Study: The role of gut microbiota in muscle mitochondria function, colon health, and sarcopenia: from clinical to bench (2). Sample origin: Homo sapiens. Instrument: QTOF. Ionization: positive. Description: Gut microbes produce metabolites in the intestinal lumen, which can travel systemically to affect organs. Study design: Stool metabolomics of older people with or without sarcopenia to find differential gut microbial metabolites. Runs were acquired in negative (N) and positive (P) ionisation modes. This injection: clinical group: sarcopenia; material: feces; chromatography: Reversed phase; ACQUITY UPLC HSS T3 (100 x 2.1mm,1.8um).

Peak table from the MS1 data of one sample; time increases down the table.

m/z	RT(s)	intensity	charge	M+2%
291.1	147	4.1e2	-	-
309.1	147	3.5e2	-	-
349.1	147	3.3e2	-	-
255.1	147	3.1e2	-	-
265.2	147	8.8e2	-	-
253.1	147	6.6e2	-	-
380.1	147	6.6e2	-	-
435.2	147	4.9e2	-	-
95.0	147	4.8e2	-	-
240.1	147	4.7e2	-	-
81.0	147	4.6e2	-	-
235.1	147	2.6e2	-	-
159.0	148	2.3e3	-	-
271.1	148	9.1e2	-	-
293.1	148	5.2e2	-	-
213.1	148	4.5e2	-	-
299.2	148	1.9e3	-	-
237.2	148	9.8e2	-	-
341.2	148	8.0e2	-	-
141.0	148	5.3e2	-	-
226.1	148	5.1e2	-	-
362.2	148	4.9e2	-	-
144.0	148	1.5e3	-	-
181.1	148	7.7e2	-	-
181.0	149	1.1e3	-	-
192.1	149	5.9e2	-	-
302.2	149	5.5e2	-	-
287.1	149	4.2e2	-	-
186.1	149	4.0e2	-	-
125.0	149	3.5e2	-	-
57.1	149	6.3e2	-	-
339.2	149	4.3e2	-	-
85.1	149	4.2e2	-	-
102.1	150	7.1e2	-	-
285.2	150	4.6e2	-	-
541.4	150	1.7e3	1	-
350.2	150	6.2e2	-	-
309.2	150	5.7e2	-	-
300.2	151	2.4e2	-	-
313.2	151	9.3e2	-	-
